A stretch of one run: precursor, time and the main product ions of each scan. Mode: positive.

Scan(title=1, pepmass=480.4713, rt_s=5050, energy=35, ms2=[(175.125, 10), (234.992, 10), (295.058, 15), (319.327, 12), (323.291, 15), (339.226, 69), (379.380, 26), (398.276, 10), (406.484, 17), (408.039, 20), (420.471, 21), (422.130, 39), (423.480, 23), (434.146, 16), (436.348, 18), (445.226, 31), (462.377, 100), (463.230, 49)])

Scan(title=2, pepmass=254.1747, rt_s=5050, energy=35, ms2=[(150.965, 52), (152.086, 31), (152.972, 19), (165.152, 20), (172.040, 18), (177.170, 11), (180.214, 17), (183.864, 22), (191.225, 11), (195.897, 14), (201.054, 28), (206.102, 13), (210.110, 32), (218.084, 35), (226.074, 55), (236.012, 100), (237.131, 25), (238.993, 40)])

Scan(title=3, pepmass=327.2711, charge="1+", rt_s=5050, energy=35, ms2=[(227.962, 4), (249.977, 7), (269.120, 12), (282.165, 3), (292.294, 5), (310.197, 100), (311.108, 5)])

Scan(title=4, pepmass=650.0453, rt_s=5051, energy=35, ms2=[(271.064, 79), (318.988, 24), (383.410, 27), (461.387, 25), (475.302, 26), (487.388, 39), (488.345, 26), (509.655, 24), (517.259, 36), (559.742, 32), (589.383, 65), (591.724, 45), (592.717, 57), (593.476, 24), (594.363, 26), (617.416, 34), (631.076, 100), (631.787, 61)])

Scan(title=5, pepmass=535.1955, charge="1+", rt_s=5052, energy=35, ms2=[(163.144, 22), (177.028, 25), (284.776, 14), (287.142, 26), (296.313, 14), (306.960, 23), (309.110, 18), (340.837, 24), (415.034, 21), (447.343, 22), (461.490, 36), (475.293, 66), (477.344, 30), (488.774, 14), (489.586, 14), (499.116, 18), (516.980, 100), (517.817, 15)])

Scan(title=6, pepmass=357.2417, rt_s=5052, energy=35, ms2=[(148.971, 11), (150.106, 8), (151.064, 100), (191.035, 8), (205.121, 11), (221.088, 8), (230.836, 9), (239.039, 10), (245.196, 9), (257.294, 95), (269.112, 13), (271.235, 17), (281.265, 8), (283.172, 10), (301.139, 10), (321.308, 11), (325.350, 8), (338.767, 95)])

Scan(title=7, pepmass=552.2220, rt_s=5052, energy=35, ms2=[(191.112, 22), (321.114, 19), (337.187, 23), (339.136, 17), (355.329, 18), (366.192, 18), (375.366, 23), (427.203, 26), (489.291, 41), (491.498, 84), (492.414, 19), (493.258, 40), (505.556, 44), (524.147, 19), (533.312, 83), (534.187, 100), (535.080, 57), (537.238, 20)])

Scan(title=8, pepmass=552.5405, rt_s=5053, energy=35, ms2=[(239.012, 7), (304.038, 13), (340.669, 14), (367.427, 7), (404.495, 8), (420.033, 8), (448.315, 14), (452.314, 11), (457.419, 13), (471.507, 12), (492.411, 12), (493.282, 7), (507.180, 11), (516.180, 9), (517.179, 11), (523.426, 24), (534.624, 100), (535.342, 29)])

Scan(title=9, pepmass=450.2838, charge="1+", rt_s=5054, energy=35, ms2=[(251.251, 10), (269.073, 22), (414.876, 10), (432.291, 46), (433.013, 100), (436.307, 4)])

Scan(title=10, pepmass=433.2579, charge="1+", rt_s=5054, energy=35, ms2=[(147.138, 14), (165.020, 6), (187.066, 6), (215.225, 31), (233.214, 26), (247.196, 10), (251.173, 100), (269.007, 57), (271.069, 79), (299.228, 8), (303.192, 6), (329.198, 5), (373.116, 7), (389.355, 6), (396.992, 11), (414.979, 69), (415.910, 12), (424.778, 5)])

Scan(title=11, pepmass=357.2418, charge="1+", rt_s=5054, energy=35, ms2=[(108.975, 4), (132.927, 4), (151.113, 65), (175.162, 4), (177.102, 4), (191.108, 8), (205.064, 10), (221.200, 7), (229.169, 4), (231.120, 7), (255.180, 6), (257.272, 47), (269.141, 5), (271.266, 7), (273.155, 5), (283.244, 4), (321.349, 7), (339.392, 100)])

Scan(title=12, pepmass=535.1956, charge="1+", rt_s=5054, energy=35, ms2=[(163.080, 58), (176.877, 65), (281.235, 25), (308.802, 32), (319.358, 29), (341.175, 27), (345.318, 30), (381.410, 29), (410.194, 24), (433.398, 47), (447.026, 25), (461.211, 47), (493.364, 20), (503.228, 23), (505.481, 41), (516.497, 52), (517.433, 100), (526.657, 25)])

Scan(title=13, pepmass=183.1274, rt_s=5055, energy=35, ms2=[(68.923, 4), (99.049, 3), (110.948, 4), (128.946, 12), (140.113, 9), (141.031, 22), (146.985, 64), (164.913, 100)])

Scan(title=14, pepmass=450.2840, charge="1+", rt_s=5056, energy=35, ms2=[(269.149, 14), (432.782, 100), (441.136, 3)])

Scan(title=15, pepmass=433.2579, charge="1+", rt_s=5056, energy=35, ms2=[(210.992, 5), (215.138, 36), (233.062, 28), (251.103, 100), (269.026, 57), (271.096, 78), (299.359, 7), (326.787, 12), (370.414, 8), (373.307, 6), (374.851, 12), (387.244, 15), (397.248, 20), (398.115, 5), (405.348, 6), (414.715, 39), (415.390, 47), (416.103, 14)])

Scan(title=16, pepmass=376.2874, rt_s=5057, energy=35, ms2=[(179.071, 13), (192.055, 12), (234.964, 22), (255.083, 20), (260.267, 12), (264.326, 13), (272.163, 14), (288.284, 23), (292.095, 20), (319.204, 13), (320.347, 27), (327.699, 35), (340.185, 14), (341.191, 15), (345.110, 12), (348.964, 22), (358.069, 100), (358.834, 57)])

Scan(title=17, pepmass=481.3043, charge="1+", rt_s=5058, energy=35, ms2=[(339.370, 100), (463.293, 8)])

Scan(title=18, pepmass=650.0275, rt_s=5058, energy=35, ms2=[(221.116, 19), (345.672, 19), (387.298, 20), (421.101, 31), (477.261, 19), (478.211, 21), (503.153, 20), (509.517, 18), (524.397, 18), (539.302, 25), (557.626, 28), (589.236, 32), (590.262, 36), (591.542, 18), (593.301, 28), (618.284, 65), (631.359, 100), (632.650, 71)])

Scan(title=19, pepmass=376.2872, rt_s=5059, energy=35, ms2=[(175.994, 13), (183.018, 11), (229.151, 7), (266.169, 7), (273.182, 18), (299.997, 8), (301.133, 7), (302.041, 9), (313.197, 18), (319.282, 10), (320.143, 20), (331.124, 8), (334.358, 7), (340.406, 39), (341.315, 20), (344.727, 17), (358.218, 100), (358.968, 32)])

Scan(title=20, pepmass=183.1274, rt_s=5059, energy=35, ms2=[(68.986, 4), (110.981, 3), (128.937, 13), (140.025, 8), (140.992, 26), (146.990, 61), (164.956, 100)])

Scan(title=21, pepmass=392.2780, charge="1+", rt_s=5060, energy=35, ms2=[(148.941, 100), (150.079, 72), (154.099, 12), (167.076, 40), (187.236, 10), (231.118, 18), (246.219, 12), (279.105, 17), (280.241, 31), (292.317, 13), (302.126, 13), (328.684, 11), (346.239, 16), (357.289, 11), (360.999, 17), (362.403, 19), (374.121, 53), (375.230, 16)])

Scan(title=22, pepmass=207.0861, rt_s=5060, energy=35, ms2=[(68.983, 6), (83.047, 4), (89.009, 23), (107.043, 5), (109.116, 6), (111.013, 9), (128.931, 27), (133.016, 46), (145.016, 27), (146.920, 24), (149.108, 6), (151.039, 94), (161.042, 6), (175.992, 11), (177.025, 17), (179.072, 13), (189.012, 100), (192.051, 6)])

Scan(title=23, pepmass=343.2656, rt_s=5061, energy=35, ms2=[(109.010, 4), (149.067, 9), (153.015, 4), (163.111, 3), (177.099, 38), (189.005, 3), (191.025, 8), (207.230, 6), (227.087, 9), (243.195, 11), (245.070, 59), (259.043, 9), (261.057, 6), (269.183, 5), (287.038, 8), (307.236, 7), (325.233, 100)])

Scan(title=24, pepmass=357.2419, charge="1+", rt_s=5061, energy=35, ms2=[(150.899, 12), (152.037, 12), (257.236, 5), (258.106, 11), (298.330, 3), (340.350, 100)])

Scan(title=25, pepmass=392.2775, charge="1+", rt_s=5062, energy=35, ms2=[(121.850, 8), (134.153, 10), (148.893, 100), (150.064, 63), (166.998, 7), (196.099, 7), (219.137, 8), (231.061, 19), (247.122, 8), (275.069, 13), (279.014, 14), (279.847, 17), (314.107, 8), (328.705, 10), (356.973, 46), (374.278, 60), (375.199, 28), (377.034, 10)])

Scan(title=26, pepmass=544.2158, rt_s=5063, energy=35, ms2=[(191.035, 25), (229.163, 7), (235.000, 10), (241.112, 100), (245.095, 11), (268.983, 30), (275.074, 14), (301.083, 86), (449.239, 6), (459.892, 7), (476.977, 20), (481.003, 9), (494.999, 11), (508.836, 33), (511.215, 6), (525.407, 56), (526.318, 40), (527.039, 17)])

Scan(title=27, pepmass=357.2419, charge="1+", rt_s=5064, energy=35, ms2=[(105.944, 4), (151.076, 9), (152.125, 5), (192.054, 4), (258.185, 10), (314.662, 4), (340.298, 100), (341.232, 3)])

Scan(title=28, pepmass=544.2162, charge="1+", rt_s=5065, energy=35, ms2=[(191.121, 40), (201.040, 7), (203.044, 16), (229.037, 7), (235.036, 14), (241.127, 100), (244.998, 8), (269.079, 29), (275.069, 18), (300.966, 100), (329.207, 11), (476.515, 11), (477.158, 22), (491.099, 7), (508.771, 60), (525.313, 77), (526.418, 60), (527.048, 15)])

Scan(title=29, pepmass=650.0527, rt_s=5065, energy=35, ms2=[(271.200, 22), (347.315, 8), (387.180, 13), (459.304, 8), (520.828, 8), (535.439, 7), (561.393, 14), (574.890, 9), (589.439, 32), (590.303, 49), (591.301, 18), (603.408, 17), (605.811, 11), (614.161, 13), (617.355, 75), (618.273, 23), (631.362, 100), (632.360, 22)])

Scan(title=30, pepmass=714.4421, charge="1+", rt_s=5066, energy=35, ms2=[(378.320, 25), (426.093, 18), (476.041, 18), (484.193, 20), (517.408, 100), (539.297, 21), (544.047, 16), (544.830, 16), (547.233, 18), (552.617, 13), (573.758, 14), (646.040, 30), (661.549, 44), (665.004, 15), (668.077, 17), (678.841, 20), (695.934, 68), (697.234, 39)])

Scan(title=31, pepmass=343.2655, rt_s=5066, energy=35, ms2=[(137.053, 4), (149.095, 15), (163.099, 11), (177.009, 60), (189.132, 7), (191.078, 11), (207.067, 9), (227.111, 17), (243.128, 16), (245.076, 100), (259.170, 15), (261.183, 10), (269.090, 7), (273.164, 3), (287.173, 12), (307.255, 4), (324.253, 14), (325.223, 62)])

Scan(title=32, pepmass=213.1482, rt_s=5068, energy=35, ms2=[(181.050, 100), (195.127, 4)])

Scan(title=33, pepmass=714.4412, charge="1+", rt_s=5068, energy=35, ms2=[(403.382, 12), (421.421, 27), (453.549, 14), (461.198, 16), (499.350, 29), (503.203, 12), (517.374, 100), (528.414, 13), (564.783, 18), (566.658, 18), (582.293, 19), (640.481, 17), (643.446, 14), (661.116, 62), (679.120, 46), (681.263, 20), (695.757, 20), (696.592, 22)])

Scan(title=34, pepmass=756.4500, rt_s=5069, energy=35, ms2=[(255.158, 5), (368.126, 5), (408.009, 5), (412.181, 5), (418.391, 6), (448.186, 9), (559.444, 100), (599.826, 16), (604.768, 8), (605.572, 6), (625.390, 5), (685.414, 10), (692.779, 12), (701.865, 5), (703.079, 38), (720.979, 7), (732.132, 6), (738.490, 7)])

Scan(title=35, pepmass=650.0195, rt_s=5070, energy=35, ms2=[(372.305, 12), (406.984, 17), (545.372, 18), (565.279, 15), (573.283, 12), (589.339, 76), (590.381, 60), (591.464, 25), (596.399, 12), (599.312, 21), (600.402, 20), (605.172, 16), (607.850, 13), (613.449, 13), (617.265, 58), (618.378, 40), (631.235, 100), (632.434, 42)])

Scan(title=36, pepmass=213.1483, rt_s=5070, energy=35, ms2=[(181.029, 100), (195.055, 6)])

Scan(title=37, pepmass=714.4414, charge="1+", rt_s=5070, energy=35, ms2=[(283.113, 19), (336.921, 20), (377.289, 18), (411.131, 33), (441.391, 16), (447.282, 24), (473.552, 33), (507.238, 36), (515.295, 20), (560.160, 19), (580.932, 16), (641.235, 26), (649.223, 18), (662.365, 100), (679.512, 76), (680.165, 15), (683.443, 15), (697.493, 99)])

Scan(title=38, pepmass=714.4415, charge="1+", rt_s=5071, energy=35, ms2=[(264.225, 32), (279.291, 40), (285.135, 29), (320.386, 17), (360.443, 21), (367.257, 34), (383.261, 17), (449.300, 21), (450.498, 22), (500.393, 31), (517.418, 16), (518.510, 100), (523.286, 30), (644.440, 25), (655.394, 17), (662.243, 71), (680.047, 35), (697.402, 58)])

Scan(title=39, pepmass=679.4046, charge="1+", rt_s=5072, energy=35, ms2=[(377.142, 8), (427.192, 7), (451.427, 13), (499.345, 9), (517.424, 36), (519.455, 45), (535.208, 8), (537.165, 10), (559.289, 8), (590.532, 10), (600.971, 8), (618.831, 7), (619.530, 13), (621.310, 8), (625.656, 14), (629.363, 11), (643.285, 18), (661.283, 100)])

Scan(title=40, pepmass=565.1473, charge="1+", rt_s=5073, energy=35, ms2=[(271.049, 100), (367.991, 5), (432.955, 42), (507.361, 3), (546.577, 11), (547.281, 8)])

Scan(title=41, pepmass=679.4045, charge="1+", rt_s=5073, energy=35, ms2=[(271.016, 8), (309.296, 14), (379.323, 13), (435.499, 9), (451.367, 10), (457.313, 8), (517.333, 50), (519.427, 43), (537.198, 8), (547.090, 14), (590.176, 8), (619.168, 11), (621.270, 8), (629.356, 17), (643.172, 12), (647.480, 13), (661.372, 100), (662.396, 8)])

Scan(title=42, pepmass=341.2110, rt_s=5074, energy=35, ms2=[(121.093, 4), (135.144, 4), (137.092, 4), (149.078, 6), (191.021, 3), (203.114, 4), (205.126, 3), (217.215, 4), (231.054, 4), (241.182, 3), (243.165, 29), (245.132, 4), (247.242, 6), (259.116, 4), (323.281, 100)])

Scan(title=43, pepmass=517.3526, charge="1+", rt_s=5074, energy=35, ms2=[(147.048, 4), (175.156, 7), (193.006, 36), (211.133, 46), (215.259, 3), (249.208, 8), (267.157, 20), (285.132, 7), (289.267, 6), (307.323, 6), (353.380, 4), (375.347, 3), (407.416, 12), (425.194, 20), (443.415, 13), (461.301, 5), (481.393, 5), (499.430, 100)])

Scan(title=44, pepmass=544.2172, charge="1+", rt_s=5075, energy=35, ms2=[(191.087, 42), (192.038, 26), (203.133, 12), (241.113, 100), (242.051, 88), (269.007, 32), (275.021, 12), (301.108, 66), (302.080, 98), (349.341, 12), (413.302, 11), (414.984, 14), (477.391, 31), (478.222, 23), (509.327, 25), (510.074, 25), (526.476, 44), (527.527, 74)])

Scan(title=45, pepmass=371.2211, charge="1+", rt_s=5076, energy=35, ms2=[(165.184, 4), (177.015, 4), (192.184, 4), (195.166, 5), (205.111, 6), (219.202, 6), (221.005, 5), (229.053, 8), (239.090, 4), (247.132, 4), (255.207, 7), (279.145, 4), (282.994, 9), (293.185, 5), (297.287, 10), (298.294, 4), (353.178, 100), (355.049, 13)])

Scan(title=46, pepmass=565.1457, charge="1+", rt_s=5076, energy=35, ms2=[(271.052, 100), (356.946, 3), (433.050, 45), (546.614, 8), (547.364, 12)])

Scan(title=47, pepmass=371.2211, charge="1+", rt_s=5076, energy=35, ms2=[(136.831, 10), (185.181, 6), (189.172, 9), (213.184, 8), (221.054, 10), (244.999, 16), (260.982, 9), (284.343, 13), (299.139, 11), (312.060, 7), (329.173, 7), (331.660, 10), (337.176, 12), (345.312, 8), (354.330, 17), (355.284, 100), (356.210, 8), (357.138, 8)])

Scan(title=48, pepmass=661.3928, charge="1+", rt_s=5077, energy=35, ms2=[(193.039, 9), (211.023, 23), (266.965, 10), (271.190, 13), (285.267, 24), (301.250, 13), (307.256, 17), (341.351, 19), (407.175, 19), (411.367, 17), (415.386, 13), (425.489, 12), (497.359, 16), (499.494, 47), (517.443, 46), (625.512, 40), (633.394, 11), (643.342, 100)])

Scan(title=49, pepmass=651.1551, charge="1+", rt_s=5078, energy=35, ms2=[(271.110, 100), (432.951, 5), (475.201, 3), (519.153, 60), (565.254, 5)])

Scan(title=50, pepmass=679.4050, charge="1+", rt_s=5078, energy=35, ms2=[(302.137, 8), (356.388, 10), (363.255, 13), (406.672, 10), (416.220, 10), (464.437, 13), (492.443, 14), (500.176, 10), (516.279, 13), (518.485, 19), (538.475, 11), (569.989, 9), (588.460, 10), (602.362, 24), (620.345, 16), (634.132, 10), (661.429, 34), (662.323, 100)])

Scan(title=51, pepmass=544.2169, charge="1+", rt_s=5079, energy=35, ms2=[(192.224, 13), (241.035, 100), (242.178, 99), (245.798, 11), (269.076, 37), (270.168, 17), (275.238, 16), (276.070, 12), (301.188, 76), (302.175, 76), (477.178, 13), (478.029, 35), (487.297, 10), (509.264, 39), (510.160, 34), (526.383, 35), (527.295, 79), (527.951, 17)])

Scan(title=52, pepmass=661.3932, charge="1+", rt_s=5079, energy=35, ms2=[(211.233, 22), (249.266, 14), (267.216, 15), (307.310, 18), (341.270, 17), (355.391, 24), (411.176, 28), (471.471, 15), (487.373, 16), (499.266, 30), (515.497, 13), (517.361, 37), (561.344, 23), (573.582, 19), (607.194, 17), (625.496, 64), (642.659, 21), (643.507, 100)])

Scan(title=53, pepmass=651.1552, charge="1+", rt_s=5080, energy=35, ms2=[(271.085, 100), (433.055, 6), (519.037, 59), (565.062, 7)])

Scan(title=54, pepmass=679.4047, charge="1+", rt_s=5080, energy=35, ms2=[(267.176, 10), (285.087, 7), (312.314, 7), (420.435, 8), (434.342, 15), (482.300, 8), (500.415, 9), (504.034, 16), (518.491, 18), (549.040, 8), (563.657, 7), (591.348, 10), (608.377, 8), (621.495, 7), (644.507, 36), (647.158, 8), (661.899, 32), (662.516, 100)])

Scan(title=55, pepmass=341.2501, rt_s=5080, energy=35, ms2=[(121.054, 4), (135.088, 6), (137.032, 5), (149.091, 7), (151.169, 3), (177.128, 6), (203.209, 4), (217.198, 4), (231.193, 4), (241.224, 5), (243.120, 51), (245.042, 4), (259.206, 8), (323.237, 100)])

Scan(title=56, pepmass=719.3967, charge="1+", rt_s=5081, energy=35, ms2=[(469.298, 30), (491.259, 100)])

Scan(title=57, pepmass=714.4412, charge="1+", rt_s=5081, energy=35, ms2=[(305.345, 20), (425.399, 17), (454.145, 23), (471.921, 13), (483.564, 24), (507.312, 30), (517.487, 23), (518.449, 25), (519.351, 100), (603.344, 26), (620.676, 20), (663.028, 31), (670.114, 24), (680.714, 51), (681.378, 43), (682.821, 32), (698.190, 58), (699.357, 24)])

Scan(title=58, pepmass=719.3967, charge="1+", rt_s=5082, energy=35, ms2=[(469.265, 21), (491.381, 100)])

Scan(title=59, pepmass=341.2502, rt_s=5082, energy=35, ms2=[(135.038, 3), (137.056, 5), (149.102, 7), (177.163, 4), (203.104, 4), (217.112, 3), (231.173, 3), (241.073, 4), (243.154, 50), (245.270, 3), (247.236, 6), (259.253, 9), (323.309, 100)])

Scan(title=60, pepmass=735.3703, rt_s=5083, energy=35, ms2=[(271.093, 55), (283.213, 28), (371.185, 39), (433.148, 34), (449.402, 31), (463.002, 31), (507.237, 27), (531.418, 31), (547.340, 26), (549.643, 41), (562.387, 43), (584.409, 27), (675.740, 29), (688.642, 28), (691.212, 38), (699.205, 35), (716.408, 37), (717.262, 100)])

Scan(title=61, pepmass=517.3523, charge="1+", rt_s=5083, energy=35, ms2=[(175.065, 6), (193.182, 22), (194.159, 14), (211.087, 25), (212.106, 19), (216.228, 6), (267.315, 5), (268.206, 9), (271.002, 5), (308.320, 8), (408.380, 15), (426.489, 12), (431.195, 4), (444.357, 13), (460.357, 4), (468.943, 4), (487.136, 5), (500.396, 100)])

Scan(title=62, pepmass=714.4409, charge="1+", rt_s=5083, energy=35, ms2=[(267.201, 26), (386.869, 44), (393.436, 38), (485.560, 62), (519.448, 33), (568.250, 53), (583.370, 25), (585.342, 47), (603.031, 28), (648.677, 33), (663.168, 39), (670.121, 29), (672.151, 42), (680.543, 37), (683.171, 29), (698.188, 83), (699.168, 32), (705.229, 100)])

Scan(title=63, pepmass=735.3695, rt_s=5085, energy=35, ms2=[(271.101, 61), (425.909, 34), (431.420, 32), (476.164, 38), (484.543, 35), (491.221, 39), (503.290, 34), (507.269, 35), (509.291, 40), (605.551, 39), (631.298, 46), (661.242, 72), (674.393, 41), (675.530, 34), (689.008, 32), (691.362, 56), (716.434, 32), (717.614, 100)])

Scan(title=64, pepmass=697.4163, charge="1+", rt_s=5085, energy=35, ms2=[(271.028, 15), (309.121, 26), (317.302, 56), (339.037, 15), (483.304, 19), (495.589, 17), (503.265, 20), (523.598, 22), (528.925, 18), (565.047, 95), (579.502, 17), (593.404, 18), (621.070, 20), (637.604, 17), (651.211, 14), (653.219, 32), (678.494, 22), (679.368, 100)])

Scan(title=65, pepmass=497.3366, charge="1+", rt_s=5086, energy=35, ms2=[(185.002, 100), (479.367, 59)])

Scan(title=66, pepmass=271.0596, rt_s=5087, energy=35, ms2=[(118.954, 10), (145.016, 18), (153.023, 100), (162.983, 15), (186.991, 13), (193.020, 11), (197.199, 8), (203.042, 70), (211.068, 10), (213.151, 12), (224.038, 13), (225.065, 29), (229.171, 42), (235.247, 12), (242.167, 14), (243.114, 30), (252.273, 40), (253.054, 79)])

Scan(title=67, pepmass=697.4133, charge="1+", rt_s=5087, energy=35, ms2=[(255.173, 29), (287.134, 29), (313.737, 42), (317.196, 36), (391.319, 29), (397.089, 29), (439.433, 27), (449.301, 39), (451.480, 34), (467.743, 25), (473.403, 46), (585.298, 39), (623.301, 43), (637.190, 98), (651.035, 23), (653.424, 57), (665.504, 44), (679.412, 100)])

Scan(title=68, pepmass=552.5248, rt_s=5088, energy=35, ms2=[(291.329, 20), (338.265, 15), (353.022, 14), (365.335, 14), (382.286, 17), (394.379, 20), (409.427, 16), (435.449, 13), (438.428, 16), (494.428, 13), (503.133, 21), (505.806, 19), (508.678, 28), (515.662, 14), (520.206, 21), (533.728, 37), (534.558, 100), (535.362, 32)])

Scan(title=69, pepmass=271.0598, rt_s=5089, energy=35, ms2=[(118.951, 8), (121.105, 12), (144.879, 13), (153.042, 78), (193.167, 22), (203.120, 78), (209.203, 7), (211.011, 20), (215.146, 9), (225.120, 41), (228.956, 30), (230.085, 9), (235.238, 13), (243.054, 30), (252.200, 18), (253.143, 100), (254.094, 10), (256.249, 9)])

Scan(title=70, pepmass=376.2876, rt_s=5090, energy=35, ms2=[(171.018, 31), (181.230, 17), (183.078, 30), (215.107, 46), (220.269, 15), (226.238, 18), (260.130, 21), (277.334, 37), (283.083, 45), (292.206, 32), (308.194, 35), (315.959, 41), (317.162, 18), (318.765, 77), (320.174, 27), (333.225, 18), (341.076, 54), (357.844, 100)])

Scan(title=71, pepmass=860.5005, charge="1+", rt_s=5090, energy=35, ms2=[(323.326, 4), (389.418, 4), (483.120, 4), (501.478, 100), (548.371, 3), (645.201, 41), (663.091, 11), (675.267, 4), (690.105, 3), (744.586, 5), (810.358, 8), (816.448, 7), (823.581, 4), (824.818, 17), (842.453, 4)])

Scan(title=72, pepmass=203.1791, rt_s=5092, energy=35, ms2=[(80.975, 5), (94.972, 23), (105.017, 24), (107.028, 10), (108.991, 19), (119.046, 41), (121.041, 11), (123.122, 7), (133.015, 43), (147.033, 100), (161.094, 33), (175.047, 25), (185.051, 8)])

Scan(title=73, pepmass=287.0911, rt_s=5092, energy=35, ms2=[(200.963, 4), (201.893, 6), (203.016, 100), (269.268, 4)])

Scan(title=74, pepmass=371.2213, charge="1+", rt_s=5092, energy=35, ms2=[(122.982, 7), (164.950, 9), (177.130, 9), (183.166, 7), (233.032, 7), (279.282, 8), (283.327, 17), (284.994, 11), (299.033, 14), (313.079, 7), (326.291, 11), (337.058, 18), (340.129, 9), (354.357, 34), (355.358, 100), (356.337, 12), (357.102, 10), (364.061, 7)])

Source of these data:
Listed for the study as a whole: Petroselinum crispum, blank sample
Instrument: LTQ-FT (Thermo Fisher Scientific)
Sample: organism: Petroselinum crispum; treatment: greenhouse grown, 15N labeled; cultivar: Paramount; tissue: shoot
Study: LC-MS analysis of parsley
